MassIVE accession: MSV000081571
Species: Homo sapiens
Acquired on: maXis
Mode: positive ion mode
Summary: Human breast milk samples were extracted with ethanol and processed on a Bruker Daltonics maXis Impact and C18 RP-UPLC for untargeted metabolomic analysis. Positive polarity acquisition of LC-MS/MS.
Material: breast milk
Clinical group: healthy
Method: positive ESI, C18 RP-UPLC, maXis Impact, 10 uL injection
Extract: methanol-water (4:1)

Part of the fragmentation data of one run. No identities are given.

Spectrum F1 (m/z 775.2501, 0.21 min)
138.0574 42
139.0575 14
168.0642 37
186.0707 40
204.0853 100
279.0367 22
362.0913 20
366.1374 49
388.1052 17
404.0861 20
411.0976 18
422.0957 20
435.1276 22
447.1310 17
458.1434 57
464.1079 17
512.2054 17
531.1641 21
556.1707 17
556.6697 20
610.1646 17
626.1641 21
629.2032 81
629.6976 60
702.2231 73
702.7354 30
703.2238 28
775.2537 42

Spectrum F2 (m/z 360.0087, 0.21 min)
97.0272 14
98.9756 9
119.0158 11
127.0379 19
140.9867 9
143.0004 10
143.0174 11
158.9944 20
161.0266 17
170.0333 9
170.9946 28
177.0054 17
182.0329 78
182.9958 14
189.0045 24
191.0375 100
195.0155 13
200.0426 44
201.0065 31
219.0168 29
231.0163 12
237.0272 31
261.0269 78
263.0614 20
272.0653 16
279.0384 80
280.0409 9
321.0469 22

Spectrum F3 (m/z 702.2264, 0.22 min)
145.0484 5
163.0589 12
191.0367 3
263.0601 3
272.0649 10
281.0706 7
325.1107 4
344.0894 3
353.0916 15
362.0954 100
363.1013 5
365.1052 42

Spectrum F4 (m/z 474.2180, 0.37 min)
85.0268 3
86.0950 28
87.1040 2
115.0429 2
127.0334 4
132.0741 6
132.1011 100
133.1024 9
145.0468 8
163.0590 11
223.0605 3

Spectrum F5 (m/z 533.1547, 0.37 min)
170.0327 3
182.0328 19
191.0373 39
192.0401 3
200.0436 22
201.0087 2
209.0465 4
219.0191 3
237.0278 2
242.0499 4
251.0590 2
254.0552 3
261.0280 9
263.0587 25
264.0612 2
272.0650 39
279.0386 11
281.0702 28
321.0484 13
332.0873 3
344.0866 18
353.0913 43
354.0957 5
362.0960 100
363.0564 4
363.0977 7
364.0928 3
381.0677 5

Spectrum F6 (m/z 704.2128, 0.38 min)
145.0483 4
163.0593 14
204.0853 2
272.0639 3
281.0687 2
325.1112 6
353.0913 6
362.0959 39
363.0993 3
365.1050 100
366.1093 6

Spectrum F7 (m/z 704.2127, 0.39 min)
145.0488 4
163.0592 14
272.0635 3
281.0685 2
325.1129 6
353.0910 5
362.0960 43
363.1007 3
365.1048 100
366.1085 6

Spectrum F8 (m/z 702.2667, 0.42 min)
127.0384 3
145.0483 13
163.0593 38
164.0639 3
200.0417 3
263.0588 4
272.0654 7
281.0703 7
325.1134 16
343.1260 4
344.0818 2
353.0917 14
362.0963 100
363.1009 5
365.1045 9

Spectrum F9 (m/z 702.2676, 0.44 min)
97.0282 3
127.0375 3
145.0486 16
163.0593 47
164.0631 5
191.0393 3
263.0598 4
272.0643 11
281.0694 7
325.1131 15
326.1181 3
343.1221 5
344.0869 4
353.0901 19
362.0963 100
363.0995 6
365.1053 10

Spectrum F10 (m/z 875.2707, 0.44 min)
272.0630 2
353.0898 3
362.0960 100
363.0990 8
364.0954 3
533.1560 13
533.6568 6
534.1529 3

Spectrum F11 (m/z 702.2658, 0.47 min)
91.0376 3
127.0374 3
145.0488 13
163.0593 33
164.0617 2
191.0401 2
200.0434 3
263.0603 5
272.0631 8
281.0720 5
321.0497 2
325.1119 15
326.1165 2
343.1244 5
344.0842 4
353.0913 19
362.0963 100
363.0967 5
365.1057 11

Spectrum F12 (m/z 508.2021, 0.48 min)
103.0548 4
105.9555 2
120.0801 100
121.0822 10
131.0488 4
138.0565 3
147.0627 2
149.0565 6
166.0847 77
167.0883 6
168.0622 3
191.0401 3
256.0203 2
261.0287 3
294.0236 2
365.1055 8

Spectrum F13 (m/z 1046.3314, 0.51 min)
163.0570 3
325.1129 4
343.1247 3
362.0969 100
363.0973 6
365.1053 9
533.1534 40
533.6542 16
534.1587 6

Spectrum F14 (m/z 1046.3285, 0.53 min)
163.0602 4
325.1100 6
326.1164 2
343.1263 2
360.1457 2
362.0963 100
363.0985 7
364.0874 3
365.1064 12
533.1553 37
533.6571 12
534.1609 6

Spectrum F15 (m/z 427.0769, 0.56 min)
101.0065 6
110.9784 7
134.9949 6
140.9861 5
142.9985 7
158.9948 10
163.0665 5
170.9968 15
177.0051 15
185.0093 9
189.0060 32
195.0172 12
201.0038 13
204.0891 6
213.0048 16
213.0427 5
219.0138 12
219.0722 5
231.0166 16
237.0296 12
239.0058 6
260.0480 8
261.0244 78
262.0349 10
279.0396 100
280.0381 7
297.0504 8
353.1031 6

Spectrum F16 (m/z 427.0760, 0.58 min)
108.0566 6
116.9844 10
142.9984 15
146.9958 9
153.0014 9
158.9940 8
168.0649 7
170.9917 10
176.0304 7
182.9958 9
189.0084 30
193.0600 6
194.9944 24
201.0051 16
202.0152 7
203.0252 18
213.0072 14
219.0157 19
237.0291 23
255.0934 6
261.0266 77
262.0309 16
279.0407 100
280.0392 14
298.0644 8
307.0823 6
344.0812 8
427.0717 6

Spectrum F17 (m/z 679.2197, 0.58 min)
321.0511 3
337.1042 13
362.0905 3
365.1056 100
366.1068 13
367.1134 3
435.1213 2
552.1245 2

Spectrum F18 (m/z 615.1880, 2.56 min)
205.0035 2
279.0485 2
301.0746 16
302.0772 3
303.0753 4
337.1028 100
338.1066 17
339.1149 3
426.1716 2
434.8834 2
505.2236 2
516.5130 2

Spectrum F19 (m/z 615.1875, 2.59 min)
301.0734 12
302.0751 2
323.0569 2
335.1783 2
337.1029 100
338.1094 15
341.0000 2
413.6919 2
426.2514 2
540.2163 2

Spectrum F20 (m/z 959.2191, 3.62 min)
140.0682 6
169.1415 5
183.1597 7
211.1474 21
212.1582 5
286.1781 100
287.1741 29
318.9840 5
385.2674 6
444.8576 6
470.0472 4
600.9545 4
601.8361 5
666.6387 5
674.8763 4
686.4226 8
691.0215 5
712.9730 5
739.3011 6
776.6544 4
787.8672 11
826.6741 5
830.8848 5
858.3978 7
858.6485 7
859.4136 5
888.1749 4
888.4260 4

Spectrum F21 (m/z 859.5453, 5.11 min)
129.1001 18
169.1334 24
183.1499 37
184.1527 19
198.1221 38
211.1420 60
217.1326 18
226.1170 100
226.1541 34
227.1157 16
233.1317 20
240.1016 18
245.1266 19
323.1762 23
325.1913 17
339.2005 22
354.1745 23
444.2423 25
453.2386 18
552.3268 19
584.3391 29
598.3057 18
608.3563 17
624.3617 30
626.8859 17
697.3678 20
753.4364 20
760.4499 15

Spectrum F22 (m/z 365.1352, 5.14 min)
119.9944 6
140.0677 6
141.0913 7
151.0143 7
161.9992 7
183.0649 8
192.9831 7
196.9513 6
197.1303 6
201.0796 9
204.9900 6
219.0909 17
219.9561 7
224.9874 9
228.9074 6
229.0793 7
235.9287 5
237.1001 100
238.1047 14
241.0880 6
243.0701 5
247.0288 5
255.1058 14
260.1158 5
265.1421 6
275.1152 6
275.1513 6
322.9966 5

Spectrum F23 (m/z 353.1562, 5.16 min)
141.0897 3
146.0753 4
159.0292 4
167.0234 5
173.1017 3
185.9346 4
186.9930 3
189.0464 3
213.9526 4
219.0875 3
257.9254 3
334.1565 3
353.1565 100

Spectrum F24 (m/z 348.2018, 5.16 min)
113.0592 100
114.0568 6
139.1100 7
183.9207 7
185.9930 6
194.9742 8
196.9351 6
210.9187 6
216.9242 7
224.9895 10
225.9223 7
230.9066 8
237.0964 7
242.8877 10
250.9471 6
284.9201 7
288.0975 6
305.1527 6
314.9722 7

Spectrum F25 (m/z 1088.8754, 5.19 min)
183.1479 73
185.0911 14
211.1460 22
217.1305 23
226.1174 100
226.1552 26
268.1279 61
286.1375 28
323.1713 21
327.1667 17
339.2023 23
353.2146 13
354.1793 19
371.2308 18
381.2113 35
382.2121 15
399.2224 21
415.2505 22
436.2566 45
448.2298 15
453.2495 28
470.2422 24
511.2835 20
598.2955 17
624.3783 32
785.4522 27
862.4978 16
1060.6191 13

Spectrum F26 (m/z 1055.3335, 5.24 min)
110.0682 14
155.1167 31
169.1315 30
183.1473 59
197.1290 19
198.1227 16
203.1227 19
211.1420 34
226.1178 100
227.1223 22
230.1096 14
231.1139 18
257.1240 16
280.1642 19
309.1543 20
323.1704 30
327.1695 20
354.1745 21
436.2541 19
453.2525 15
470.2515 25
511.2876 17
583.3327 16
598.3229 20
624.3710 23
785.4646 16
836.5154 16
862.4727 19

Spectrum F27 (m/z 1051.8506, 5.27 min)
169.0959 15
181.0974 15
183.1487 47
197.1326 22
198.1213 27
203.1237 24
205.1189 18
211.1434 43
226.1195 100
227.1184 22
233.1302 15
245.1244 25
280.1642 20
309.1518 15
323.1736 28
354.1797 30
365.2042 23
388.7379 15
426.2312 16
436.2591 22
453.2424 20
484.2513 19
487.2741 22
525.3285 19
578.3145 25
624.3588 18
666.3578 17
697.3713 30

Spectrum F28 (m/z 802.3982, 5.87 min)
97.0995 7
122.0546 5
152.0706 6
170.0835 5
184.0795 5
187.0281 6
220.0363 33
221.0371 9
250.0402 7
268.0609 6
317.0063 5
335.2522 5
337.2749 100
338.2747 40
368.1528 6
412.0515 5
430.1104 5
434.0316 5
479.3314 7
539.3042 5
556.2982 9
567.1597 7
572.9240 6
579.0120 6
609.7189 5
673.5595 7
720.7907 5
785.0090 6

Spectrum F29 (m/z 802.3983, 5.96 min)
122.0600 8
140.0681 11
152.0688 17
161.1345 5
170.0842 10
188.0912 16
220.0421 13
221.0391 7
276.0605 8
294.0710 7
337.2730 100
338.2789 20
438.4754 5
478.2961 13
478.3573 5
500.9026 5
524.2557 5
538.2950 17
556.3022 83
557.3055 33
558.3093 10
568.3099 8
586.3127 18
604.3276 9
605.3292 5
622.3260 7
766.3805 11
802.3990 5

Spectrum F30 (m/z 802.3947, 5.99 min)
119.0036 9
151.0072 8
152.0653 8
152.1073 8
188.0909 18
220.0441 16
227.1170 8
239.0146 6
263.0654 7
294.0752 14
337.0989 6
337.2729 100
338.2759 35
375.3574 6
430.3965 6
485.0650 6
487.3351 6
495.0373 7
518.9310 7
538.2938 14
539.2835 7
556.3060 75
557.3061 22
558.3104 10
604.3270 15
645.1611 6
655.8010 7
784.3863 9
